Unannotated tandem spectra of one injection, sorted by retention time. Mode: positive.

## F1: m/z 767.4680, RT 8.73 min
[174.041, 42];
[226.878, 35];
[275.199, 35];
[310.759, 35];
[319.193, 32];
[329.079, 35];
[376.142, 34];
[390.232, 36];
[415.199, 32];
[456.228, 32];
[486.184, 38];
[493.769, 34];
[544.723, 31];
[627.550, 34];
[644.688, 28];
[644.953, 31];
[663.961, 36];
[676.239, 29];
[720.334, 70];
[724.362, 29];
[736.164, 32];
[767.477, 1000]

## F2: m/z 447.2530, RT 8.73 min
[67.058, 385];
[177.149, 474];
[178.084, 513];
[192.078, 334];
[193.106, 372];
[199.174, 359];
[250.188, 359];
[253.142, 423];
[259.141, 346];
[263.205, 334];
[265.153, 615];
[273.215, 423];
[283.134, 423];
[305.169, 372];
[330.184, 577];
[334.317, 1000];
[365.175, 513];
[374.689, 398];
[377.959, 667];
[383.163, 693];
[390.137, 423];
[406.255, 641]

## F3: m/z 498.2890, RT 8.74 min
[89.061, 276];
[199.177, 303];
[213.082, 342];
[217.093, 684];
[244.141, 539];
[253.178, 276];
[253.190, 368];
[255.078, 579];
[265.109, 329];
[302.156, 526];
[303.195, 1000];
[319.149, 395];
[326.277, 289];
[369.081, 316];
[375.190, 973];
[377.201, 303];
[391.199, 342];
[406.220, 316];
[420.184, 513];
[454.745, 303];
[456.203, 434];
[476.188, 329]

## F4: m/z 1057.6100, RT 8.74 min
[277.222, 15];
[491.360, 14];
[603.409, 23];
[653.445, 36];
[732.427, 21];
[745.354, 13];
[776.255, 14];
[791.230, 15];
[844.664, 16];
[864.305, 20];
[903.830, 15];
[934.598, 17];
[983.402, 28];
[996.795, 28];
[1017.180, 19];
[1018.058, 15];
[1029.711, 22];
[1032.636, 15];
[1041.217, 16];
[1047.343, 16];
[1052.132, 17];
[1057.603, 1000]

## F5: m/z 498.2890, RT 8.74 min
[109.072, 520];
[141.082, 320];
[142.924, 333];
[149.026, 1000];
[183.097, 520];
[193.160, 467];
[211.050, 333];
[235.074, 400];
[255.034, 973];
[277.087, 347];
[277.165, 333];
[327.207, 467];
[353.106, 373];
[359.177, 427];
[372.654, 507];
[400.277, 733];
[411.048, 347];
[423.265, 427];
[454.259, 400];
[470.345, 400];
[478.486, 373];
[490.794, 533]

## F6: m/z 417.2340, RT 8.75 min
[84.017, 803];
[147.080, 768];
[150.102, 464];
[173.132, 497];
[173.139, 827];
[193.092, 482];
[202.170, 446];
[221.120, 803];
[249.111, 696];
[291.843, 518];
[292.284, 518];
[295.218, 786];
[299.191, 571];
[307.197, 803];
[321.229, 589];
[327.186, 750];
[356.227, 1000];
[357.212, 589];
[358.156, 571];
[359.225, 678];
[371.257, 464];
[377.016, 446]

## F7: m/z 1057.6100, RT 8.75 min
[173.086, 432];
[360.190, 455];
[364.261, 455];
[574.273, 500];
[697.323, 409];
[706.658, 409];
[753.221, 409];
[759.170, 409];
[759.693, 750];
[761.277, 432];
[836.523, 455];
[865.474, 455];
[879.287, 477];
[889.761, 432];
[958.648, 523];
[1008.849, 523];
[1012.082, 1000];
[1012.503, 432];
[1013.174, 682];
[1022.503, 455];
[1035.083, 637];
[1040.429, 546]

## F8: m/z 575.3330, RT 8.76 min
[100.118, 706];
[129.063, 533];
[179.072, 304];
[247.121, 315];
[251.089, 294];
[265.109, 304];
[313.262, 478];
[322.171, 1000];
[322.924, 315];
[351.220, 934];
[351.235, 295];
[357.174, 576];
[390.184, 294];
[404.240, 782];
[419.206, 359];
[431.724, 391];
[443.183, 533];
[453.174, 315];
[515.375, 315];
[517.226, 391];
[535.279, 435];
[539.291, 380]

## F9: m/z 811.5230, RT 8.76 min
[322.167, 81];
[359.109, 49];
[367.182, 63];
[413.226, 51];
[421.208, 79];
[490.081, 106];
[511.260, 73];
[520.315, 57];
[526.256, 67];
[529.807, 114];
[540.811, 157];
[552.658, 53];
[579.227, 59];
[592.091, 61];
[632.695, 208];
[651.175, 47];
[671.398, 47];
[713.272, 77];
[741.284, 67];
[754.371, 116];
[806.027, 53];
[811.519, 1000]

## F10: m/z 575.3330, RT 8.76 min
[123.087, 288];
[191.107, 184];
[217.121, 199];
[226.075, 199];
[247.095, 162];
[261.162, 229];
[344.205, 207];
[347.157, 339];
[351.227, 457];
[393.146, 192];
[394.186, 214];
[401.453, 229];
[434.223, 184];
[446.153, 184];
[476.121, 184];
[482.737, 177];
[494.056, 192];
[515.310, 258];
[532.276, 280];
[544.198, 184];
[573.700, 266];
[575.336, 1000]

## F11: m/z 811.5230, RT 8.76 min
[283.116, 106];
[293.145, 80];
[367.204, 49];
[371.138, 49];
[415.233, 56];
[431.252, 47];
[438.194, 47];
[479.352, 61];
[502.680, 47];
[514.276, 49];
[533.280, 56];
[550.305, 110];
[551.264, 52];
[567.362, 94];
[582.389, 49];
[622.265, 49];
[731.285, 66];
[744.464, 52];
[776.393, 59];
[793.926, 52];
[798.281, 54];
[811.519, 1000]

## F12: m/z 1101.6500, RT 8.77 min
[180.085, 594];
[303.101, 281];
[316.232, 375];
[505.317, 375];
[723.241, 328];
[725.115, 453];
[763.285, 1000];
[802.265, 406];
[803.227, 313];
[973.256, 469];
[1016.817, 297];
[1036.130, 453];
[1047.139, 313];
[1056.320, 406];
[1056.378, 281];
[1060.948, 281];
[1060.993, 531];
[1084.525, 563]

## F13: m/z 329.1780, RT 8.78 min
[70.077, 276];
[78.989, 440];
[84.968, 285];
[93.072, 354];
[102.089, 181];
[109.070, 181];
[124.042, 1000];
[131.089, 500];
[135.080, 190];
[183.175, 319];
[190.155, 267];
[202.158, 250];
[206.886, 190];
[206.989, 267];
[230.076, 190];
[247.175, 207];
[256.122, 267];
[257.155, 215];
[269.091, 440];
[292.182, 190];
[302.201, 397];
[312.204, 707]

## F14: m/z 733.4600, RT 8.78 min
[117.056, 17];
[160.077, 21];
[291.156, 17];
[349.118, 21];
[365.238, 16];
[391.201, 21];
[470.217, 18];
[539.174, 19];
[593.832, 18];
[618.941, 29];
[623.981, 25];
[635.225, 31];
[652.277, 29];
[664.851, 17];
[675.287, 18];
[681.831, 19];
[688.271, 17];
[693.277, 37];
[697.431, 34];
[709.583, 19];
[727.710, 24];
[733.470, 1000]

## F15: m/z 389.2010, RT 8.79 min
[125.099, 252];
[127.115, 369];
[147.118, 342];
[162.071, 261];
[193.084, 324];
[231.057, 315];
[251.116, 369];
[251.127, 673];
[276.197, 261];
[285.177, 288];
[304.218, 811];
[307.061, 270];
[315.093, 324];
[331.195, 297];
[334.178, 288];
[343.194, 243];
[343.228, 270];
[348.254, 252];
[349.243, 1000];
[371.233, 648];
[380.032, 297];
[389.200, 423]

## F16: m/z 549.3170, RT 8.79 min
[132.052, 137];
[167.106, 126];
[191.074, 181];
[208.157, 312];
[218.087, 137];
[239.146, 153];
[261.158, 175];
[275.243, 137];
[327.149, 466];
[348.209, 181];
[361.413, 153];
[434.143, 143];
[437.215, 192];
[452.173, 143];
[467.083, 170];
[481.243, 170];
[487.358, 181];
[499.293, 438];
[504.274, 137];
[505.310, 186];
[509.274, 192];
[549.313, 1000]

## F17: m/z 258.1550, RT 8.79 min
[81.077, 34];
[116.071, 49];
[131.087, 94];
[132.091, 31];
[133.099, 35];
[133.104, 75];
[143.079, 63];
[151.153, 32];
[158.089, 36];
[158.103, 60];
[159.081, 143];
[159.104, 85];
[161.086, 61];
[176.107, 1000];
[177.112, 61];
[179.092, 52];
[221.100, 31]

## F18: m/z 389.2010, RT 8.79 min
[111.079, 137];
[133.001, 149];
[133.079, 143];
[139.008, 131];
[189.091, 160];
[203.104, 343];
[204.110, 149];
[205.204, 143];
[221.151, 160];
[246.095, 257];
[246.134, 257];
[251.142, 440];
[258.121, 137];
[263.135, 149];
[264.281, 160];
[293.156, 308];
[304.191, 297];
[332.189, 137];
[348.187, 137];
[353.243, 1000];
[371.215, 137];
[372.285, 251]

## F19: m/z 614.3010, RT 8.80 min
[133.092, 382];
[165.086, 181];
[212.197, 181];
[228.080, 278];
[265.139, 181];
[287.172, 181];
[315.202, 472];
[347.155, 222];
[409.220, 201];
[410.385, 215];
[415.183, 243];
[427.194, 299];
[432.170, 208];
[469.372, 250];
[469.754, 236];
[532.986, 229];
[548.769, 375];
[578.838, 188];
[581.803, 243];
[592.313, 271];
[592.819, 1000];
[602.052, 229]

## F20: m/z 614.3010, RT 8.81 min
[101.060, 653];
[126.094, 826];
[219.100, 307];
[265.114, 907];
[301.164, 320];
[301.182, 1000];
[318.243, 320];
[324.200, 347];
[326.183, 320];
[331.150, 546];
[333.208, 317];
[343.135, 413];
[358.152, 773];
[381.075, 320];
[422.837, 693];
[511.245, 320];
[555.265, 400];
[571.317, 320];
[592.316, 653];
[596.286, 397];
[597.299, 493];
[606.358, 373]

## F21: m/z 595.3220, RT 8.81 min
[117.089, 181];
[188.103, 173];
[195.112, 219];
[203.984, 332];
[207.066, 324];
[232.974, 188];
[306.115, 558];
[371.179, 241];
[378.991, 347];
[392.200, 204];
[396.094, 181];
[424.244, 249];
[442.062, 332];
[481.206, 204];
[514.816, 249];
[539.272, 204];
[553.263, 226];
[557.241, 181];
[559.276, 249];
[578.366, 241];
[579.986, 249];
[595.325, 1000]

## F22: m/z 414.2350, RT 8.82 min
[129.060, 223];
[147.117, 314];
[163.070, 215];
[164.926, 273];
[166.087, 711];
[183.076, 248];
[231.139, 1000];
[236.176, 297];
[243.090, 231];
[259.128, 380];
[260.156, 289];
[289.182, 364];
[291.172, 223];
[319.151, 248];
[333.261, 289];
[355.188, 223];
[369.260, 215];
[370.268, 686];
[370.294, 909];
[371.279, 628];
[373.130, 215];
[373.218, 463]

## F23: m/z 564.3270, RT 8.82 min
[110.030, 479];
[176.038, 1000];
[182.106, 500];
[280.128, 542];
[287.144, 875];
[326.136, 500];
[334.325, 500];
[341.272, 667];
[345.274, 604];
[353.234, 500];
[391.252, 562];
[399.216, 833];
[429.259, 500];
[429.294, 604];
[432.342, 542];
[465.251, 875];
[474.104, 687];
[476.332, 521];
[492.227, 583];
[524.061, 812];
[524.267, 667];
[527.288, 625]

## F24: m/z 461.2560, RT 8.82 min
[73.069, 246];
[133.063, 155];
[137.094, 169];
[163.120, 176];
[185.089, 232];
[191.104, 232];
[220.140, 218];
[259.128, 274];
[266.173, 197];
[272.152, 197];
[296.960, 183];
[322.180, 197];
[341.193, 190];
[352.170, 162];
[357.084, 267];
[388.212, 450];
[418.253, 204];
[420.227, 232];
[421.253, 169];
[421.309, 169];
[426.213, 246];
[461.252, 1000]

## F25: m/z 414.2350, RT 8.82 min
[151.117, 543];
[199.138, 144];
[204.139, 144];
[204.208, 266];
[209.040, 150];
[213.050, 168];
[217.089, 168];
[231.140, 392];
[252.175, 144];
[259.119, 144];
[263.107, 202];
[277.145, 410];
[289.174, 219];
[291.167, 197];
[297.041, 168];
[313.199, 179];
[320.766, 214];
[351.200, 179];
[370.266, 1000];
[370.276, 586];
[396.361, 214];
[396.388, 162]

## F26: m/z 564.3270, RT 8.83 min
[95.088, 610];
[133.087, 299];
[160.078, 351];
[179.106, 260];
[235.136, 584];
[283.996, 273];
[301.127, 468];
[301.149, 273];
[309.265, 286];
[315.189, 273];
[377.123, 364];
[388.693, 260];
[441.814, 260];
[453.201, 636];
[490.279, 468];
[501.777, 312];
[504.318, 480];
[507.291, 571];
[509.250, 273];
[511.352, 558];
[546.326, 260];
[556.289, 1000]

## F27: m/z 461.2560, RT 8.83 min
[98.922, 184];
[138.091, 220];
[209.081, 191];
[231.082, 235];
[247.210, 294];
[259.139, 206];
[259.158, 264];
[271.132, 220];
[275.198, 206];
[282.081, 279];
[285.131, 264];
[291.169, 404];
[308.171, 242];
[320.197, 235];
[333.215, 184];
[334.205, 420];
[334.217, 286];
[337.120, 720];
[338.115, 338];
[373.238, 301];
[420.162, 242];
[461.255, 1000]

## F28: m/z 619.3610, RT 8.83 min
[101.065, 544];
[149.024, 309];
[149.031, 325];
[265.102, 544];
[275.129, 353];
[275.831, 309];
[282.147, 485];
[298.169, 603];
[313.220, 441];
[321.116, 309];
[323.183, 338];
[340.191, 412];
[344.244, 353];
[351.218, 883];
[352.215, 1000];
[353.252, 515];
[355.067, 309];
[407.124, 338];
[447.265, 323];
[473.398, 323];
[489.283, 383];
[559.372, 530]

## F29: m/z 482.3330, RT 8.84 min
[115.079, 431];
[125.101, 560];
[157.126, 1000];
[157.135, 267];
[185.163, 514];
[207.074, 248];
[226.230, 532];
[233.175, 312];
[236.166, 248];
[264.117, 303];
[265.161, 376];
[265.171, 420];
[293.208, 285];
[302.146, 670];
[316.059, 285];
[326.253, 303];
[401.191, 285];
[405.256, 404];
[426.203, 496];
[452.192, 331];
[474.761, 266];
[475.005, 321]

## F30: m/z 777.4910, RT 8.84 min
[161.099, 87];
[207.075, 53];
[255.152, 53];
[284.226, 41];
[410.461, 41];
[424.034, 34];
[431.189, 34];
[492.340, 39];
[495.582, 51];
[509.608, 57];
[542.255, 72];
[598.743, 43];
[613.205, 36];
[619.908, 36];
[661.353, 36];
[672.346, 36];
[706.416, 43];
[712.075, 48];
[737.207, 38];
[741.380, 51];
[765.356, 36];
[777.494, 1000]

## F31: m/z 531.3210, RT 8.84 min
[123.942, 286];
[149.026, 298];
[184.075, 333];
[195.106, 309];
[241.112, 321];
[291.158, 667];
[297.133, 286];
[323.193, 345];
[323.273, 655];
[347.173, 345];
[351.185, 566];
[351.197, 394];
[375.023, 286];
[405.087, 286];
[408.291, 321];
[450.198, 440];
[486.151, 345];
[491.261, 298];
[495.384, 321];
[496.383, 333];
[500.686, 298];
[531.317, 1000]

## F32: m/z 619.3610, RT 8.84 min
[95.086, 53];
[115.076, 78];
[203.115, 49];
[265.111, 76];
[278.120, 74];
[325.151, 61];
[331.158, 80];
[335.239, 108];
[345.142, 49];
[355.078, 70];
[405.329, 72];
[431.251, 68];
[445.188, 49];
[484.299, 66];
[504.775, 51];
[519.319, 85];
[532.363, 76];
[538.289, 51];
[541.271, 51];
[561.310, 59];
[590.173, 59];
[619.354, 1000]

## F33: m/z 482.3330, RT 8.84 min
[99.078, 428];
[115.080, 821];
[133.082, 464];
[157.120, 428];
[168.013, 696];
[186.009, 464];
[192.997, 482];
[209.131, 464];
[251.137, 464];
[253.137, 464];
[275.035, 464];
[287.216, 447];
[288.096, 1000];
[315.083, 428];
[351.181, 447];
[361.140, 589];
[362.293, 428];
[384.239, 768];
[398.185, 464];
[423.224, 536];
[429.268, 428];
[442.257, 428]

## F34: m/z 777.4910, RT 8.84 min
[131.079, 42];
[229.054, 15];
[349.254, 15];
[363.057, 32];
[367.226, 25];
[468.203, 21];
[481.590, 28];
[500.178, 75];
[508.076, 15];
[517.678, 20];
[523.291, 22];
[575.587, 20];
[632.186, 16];
[652.951, 16];
[657.335, 20];
[665.258, 17];
[706.306, 22];
[707.875, 29];
[718.977, 21];
[756.421, 56];
[760.419, 16];
[777.500, 1000]

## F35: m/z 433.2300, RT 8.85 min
[128.960, 294];
[157.104, 318];
[163.084, 355];
[207.102, 367];
[210.179, 294];
[235.108, 343];
[257.078, 392];
[264.166, 735];
[265.139, 318];
[265.182, 478];
[289.200, 362];
[291.166, 490];
[295.151, 490];
[295.163, 306];
[345.262, 747];
[356.229, 380];
[372.289, 490];
[375.222, 808];
[376.204, 416];
[388.205, 355];
[393.156, 428];
[433.230, 1000]

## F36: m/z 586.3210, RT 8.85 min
[111.078, 375];
[124.027, 344];
[198.111, 344];
[199.172, 453];
[208.125, 375];
[289.148, 515];
[303.182, 344];
[326.184, 359];
[345.193, 375];
[346.223, 422];
[362.172, 515];
[395.241, 359];
[396.294, 375];
[445.155, 344];
[447.234, 453];
[471.349, 719];
[499.231, 344];
[499.278, 1000];
[499.325, 422];
[519.362, 406];
[550.179, 344];
[550.297, 359]

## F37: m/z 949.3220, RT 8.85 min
[229.064, 33];
[234.177, 26];
[281.197, 33];
[399.167, 22];
[423.229, 23];
[486.250, 22];
[564.139, 26];
[606.306, 112];
[614.258, 27];
[650.842, 22];
[661.880, 23];
[710.088, 26];
[712.726, 28];
[735.668, 48];
[794.582, 22];
[915.484, 26];
[920.562, 23];
[949.316, 1000]

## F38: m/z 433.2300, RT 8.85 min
[122.075, 310];
[173.107, 276];
[176.122, 426];
[182.127, 372];
[223.131, 227];
[238.098, 378];
[239.189, 241];
[259.167, 323];
[261.149, 255];
[281.195, 268];
[296.199, 358];
[345.282, 454];
[346.283, 210];
[375.181, 227];
[375.223, 1000];
[389.879, 241];
[393.204, 234];
[397.246, 255];
[405.407, 316];
[415.239, 413];
[416.160, 248];
[433.225, 471]

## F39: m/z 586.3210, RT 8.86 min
[133.097, 516];
[199.178, 1000];
[203.112, 352];
[219.107, 242];
[259.100, 264];
[283.087, 330];
[302.181, 308];
[310.993, 253];
[320.173, 253];
[343.129, 253];
[388.218, 264];
[389.235, 483];
[420.244, 286];
[438.114, 264];
[478.003, 286];
[483.291, 330];
[527.321, 286];
[529.337, 769];
[546.006, 483];
[556.323, 253];
[568.263, 319];
[569.200, 297]

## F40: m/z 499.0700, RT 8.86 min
[117.064, 423];
[152.008, 230];
[152.018, 1000];
[160.074, 330];
[160.082, 338];
[229.035, 200];
[276.155, 230];
[291.205, 277];
[303.152, 515];
[334.203, 238];
[334.247, 553];
[339.710, 292];
[355.086, 192];
[371.159, 300];
[404.303, 338];
[418.134, 361];
[422.133, 277];
[426.145, 469];
[436.297, 208];
[442.215, 238];
[481.311, 361];
[481.353, 246]

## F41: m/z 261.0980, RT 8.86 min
[81.068, 204];
[91.054, 1000];
[105.077, 382];
[107.084, 584];
[116.063, 218];
[123.081, 211];
[149.099, 197];
[155.097, 296];
[161.139, 268];
[165.078, 330];
[190.165, 239];
[215.058, 303];
[215.067, 232];
[215.096, 303];
[221.081, 268];
[221.098, 317];
[223.796, 183];
[228.093, 747];
[229.094, 282];
[245.044, 268];
[246.124, 711];
[247.139, 296]

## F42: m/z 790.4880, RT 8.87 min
[104.088, 446];
[123.083, 518];
[291.124, 393];
[395.171, 446];
[425.247, 553];
[475.279, 893];
[497.741, 661];
[499.253, 643];
[511.178, 429];
[518.811, 411];
[563.258, 1000];
[577.993, 482];
[636.056, 411];
[649.315, 714];
[703.816, 482];
[720.327, 589];
[728.925, 482];
[733.428, 571];
[745.261, 446];
[765.810, 446];
[770.766, 750];
[773.482, 500]

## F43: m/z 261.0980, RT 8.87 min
[91.054, 318];
[105.035, 186];
[105.073, 538];
[115.055, 165];
[116.058, 182];
[121.100, 259];
[129.070, 186];
[133.107, 195];
[165.065, 327];
[165.073, 207];
[172.089, 195];
[178.077, 174];
[178.966, 182];
[203.185, 208];
[217.108, 343];
[217.198, 199];
[227.091, 280];
[228.094, 1000];
[228.101, 456];
[229.092, 191];
[243.119, 585];
[245.115, 280]

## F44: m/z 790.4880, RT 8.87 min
[175.133, 63];
[281.129, 57];
[305.920, 66];
[368.283, 66];
[383.111, 69];
[392.148, 89];
[510.187, 66];
[547.856, 192];
[563.776, 60];
[628.940, 57];
[644.272, 71];
[676.331, 60];
[678.775, 123];
[690.020, 86];
[691.934, 83];
[704.101, 111];
[708.950, 69];
[709.015, 66];
[724.706, 57];
[748.925, 60];
[779.391, 63];
[790.489, 1000]

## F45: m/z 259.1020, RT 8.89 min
[55.023, 104];
[127.062, 78];
[128.061, 160];
[129.071, 401];
[136.931, 88];
[141.070, 130];
[142.077, 82];
[143.086, 127];
[155.085, 1000];
[156.093, 76];
[157.066, 309];
[157.106, 375];
[158.071, 94];
[166.088, 88];
[171.108, 68];
[171.119, 457];
[172.127, 175];
[181.093, 92];
[181.104, 382];
[182.111, 122];
[199.111, 815];
[228.150, 92]

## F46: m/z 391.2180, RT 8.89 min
[59.053, 515];
[123.075, 379];
[125.104, 682];
[139.988, 439];
[155.163, 364];
[163.137, 409];
[168.104, 576];
[178.077, 833];
[182.034, 394];
[195.057, 394];
[204.990, 621];
[239.134, 379];
[247.081, 955];
[252.994, 546];
[259.139, 394];
[315.162, 530];
[331.232, 530];
[347.140, 1000];
[348.333, 515];
[349.228, 454];
[351.171, 742];
[356.098, 742]

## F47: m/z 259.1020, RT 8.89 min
[79.063, 193];
[105.076, 86];
[129.066, 179];
[129.077, 131];
[143.084, 270];
[143.093, 102];
[155.085, 991];
[155.093, 280];
[156.088, 128];
[157.072, 68];
[157.101, 120];
[159.081, 84];
[165.070, 73];
[165.080, 73];
[171.117, 102];
[172.092, 73];
[181.098, 288];
[182.110, 94];
[199.112, 1000];
[201.050, 73];
[202.157, 89];
[215.149, 81]

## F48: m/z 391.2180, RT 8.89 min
[55.057, 582];
[149.105, 721];
[151.054, 721];
[159.119, 605];
[167.087, 791];
[173.050, 605];
[181.126, 675];
[220.174, 558];
[221.148, 535];
[251.140, 884];
[253.154, 535];
[261.193, 535];
[304.961, 791];
[305.040, 767];
[316.070, 628];
[332.136, 675];
[333.209, 535];
[350.185, 837];
[351.259, 582];
[352.183, 651];
[373.225, 1000];
[389.137, 558]

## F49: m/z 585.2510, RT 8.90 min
[71.053, 785];
[167.037, 415];
[191.044, 385];
[229.040, 385];
[243.109, 646];
[259.211, 385];
[265.103, 738];
[270.202, 369];
[286.203, 369];
[323.186, 754];
[328.051, 508];
[361.202, 600];
[369.146, 523];
[400.233, 569];
[403.098, 554];
[431.166, 385];
[437.188, 831];
[456.935, 692];
[465.277, 508];
[475.082, 461];
[486.894, 461];
[567.807, 1000]

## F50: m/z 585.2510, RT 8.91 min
[136.076, 667];
[145.068, 333];
[221.145, 951];
[235.095, 346];
[249.080, 444];
[265.108, 987];
[276.112, 642];
[305.099, 272];
[306.210, 1000];
[307.216, 383];
[374.141, 358];
[387.027, 506];
[397.159, 296];
[408.122, 420];
[416.265, 296];
[437.247, 346];
[459.802, 321];
[539.348, 420];
[540.051, 296];
[549.334, 346];
[560.283, 383];
[567.037, 309]

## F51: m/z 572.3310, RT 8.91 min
[169.015, 878];
[199.125, 561];
[215.067, 1000];
[229.045, 951];
[230.059, 512];
[263.174, 732];
[270.076, 610];
[290.254, 659];
[302.078, 537];
[305.073, 878];
[305.181, 585];
[322.216, 683];
[377.266, 512];
[431.203, 585];
[446.820, 610];
[472.085, 537];
[477.308, 537];
[491.172, 537];
[519.125, 683];
[533.061, 1000];
[536.293, 585];
[543.395, 903]

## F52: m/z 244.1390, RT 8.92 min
[116.937, 62];
[116.950, 66];
[117.043, 131];
[142.089, 54];
[146.026, 60];
[160.050, 83];
[160.077, 54];
[170.096, 101];
[186.090, 79];
[187.028, 60];
[187.102, 842];
[205.062, 125];
[212.150, 143];
[214.117, 383];
[214.125, 1000];
[215.119, 89];
[215.129, 188];
[229.137, 155];
[229.149, 445];
[230.107, 66];
[230.147, 113];
[239.012, 89]

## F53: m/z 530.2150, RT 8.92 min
[107.047, 512];
[168.105, 488];
[193.094, 465];
[208.070, 767];
[222.123, 721];
[243.128, 512];
[304.954, 512];
[306.102, 488];
[319.070, 558];
[335.179, 581];
[347.151, 860];
[349.161, 721];
[387.162, 558];
[387.308, 698];
[421.223, 651];
[442.153, 558];
[471.881, 581];
[485.251, 1000];
[489.251, 512];
[490.289, 558];
[508.703, 744];
[512.391, 675]

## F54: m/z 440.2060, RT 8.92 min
[105.073, 358];
[112.090, 296];
[145.102, 296];
[167.109, 309];
[181.102, 309];
[185.082, 481];
[197.018, 469];
[205.158, 309];
[224.042, 309];
[229.110, 494];
[265.179, 321];
[292.861, 358];
[299.208, 309];
[315.197, 667];
[317.151, 448];
[317.163, 490];
[353.192, 1000];
[358.151, 321];
[399.156, 531];
[400.271, 445];
[423.216, 432];
[423.234, 469]

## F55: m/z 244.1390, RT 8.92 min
[55.057, 40];
[67.060, 91];
[82.013, 38];
[107.085, 34];
[117.074, 69];
[120.102, 95];
[145.017, 37];
[160.116, 87];
[169.101, 69];
[171.037, 154];
[172.081, 59];
[174.099, 45];
[186.128, 85];
[187.099, 841];
[187.110, 208];
[189.113, 48];
[200.143, 41];
[200.155, 95];
[212.097, 40];
[214.124, 1000];
[215.123, 167];
[229.148, 461]

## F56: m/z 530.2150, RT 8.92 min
[129.065, 415];
[149.017, 453];
[177.112, 415];
[179.143, 491];
[197.157, 472];
[242.869, 491];
[263.204, 396];
[266.123, 661];
[307.271, 396];
[343.185, 623];
[351.221, 1000];
[368.205, 472];
[369.141, 396];
[378.194, 396];
[414.143, 679];
[431.235, 453];
[443.266, 472];
[446.196, 415];
[489.209, 396];
[490.221, 849];
[500.218, 679];
[512.383, 623]

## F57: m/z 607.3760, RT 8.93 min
[113.056, 168];
[125.070, 161];
[186.134, 182];
[215.070, 182];
[294.206, 161];
[297.125, 175];
[316.811, 321];
[336.243, 204];
[339.689, 204];
[360.201, 175];
[383.181, 190];
[452.001, 161];
[452.237, 175];
[491.218, 248];
[502.158, 226];
[545.077, 1000];
[545.253, 212];
[567.037, 365];
[570.278, 234];
[584.851, 248];
[589.389, 182];
[598.363, 190]

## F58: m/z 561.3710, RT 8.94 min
[142.945, 195];
[207.079, 223];
[251.124, 530];
[263.160, 195];
[305.258, 223];
[311.128, 204];
[315.237, 260];
[321.143, 232];
[335.227, 223];
[356.236, 232];
[362.228, 204];
[368.037, 390];
[387.219, 381];
[431.288, 483];
[432.230, 390];
[472.191, 232];
[499.188, 530];
[503.316, 279];
[511.046, 195];
[516.182, 836];
[536.255, 325];
[561.377, 1000]

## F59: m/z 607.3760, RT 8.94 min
[139.110, 562];
[221.087, 792];
[227.087, 416];
[229.043, 729];
[243.169, 437];
[248.167, 437];
[254.210, 750];
[262.159, 437];
[275.201, 437];
[298.124, 437];
[316.193, 416];
[332.221, 583];
[381.183, 521];
[417.136, 687];
[418.302, 562];
[425.012, 1000];
[438.988, 916];
[441.211, 521];
[452.197, 458];
[453.101, 500];
[571.386, 437];
[582.956, 500]

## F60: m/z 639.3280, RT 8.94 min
[181.058, 547];
[198.145, 360];
[285.196, 507];
[332.101, 307];
[342.223, 427];
[375.252, 333];
[409.729, 267];
[425.215, 293];
[471.138, 1000];
[471.775, 267];
[481.154, 413];
[531.281, 600];
[549.359, 293];
[557.323, 293];
[558.726, 267];
[569.313, 547];
[581.290, 520];
[609.722, 427];
[621.312, 293];
[621.419, 293];
[621.456, 800];
[623.312, 333]

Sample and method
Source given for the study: cover crops
Preparation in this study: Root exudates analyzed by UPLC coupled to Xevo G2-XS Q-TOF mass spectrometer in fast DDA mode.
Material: root exudate
Project: CoverCrop RootExudates LCMS/MS DDA
Tags: cover crops
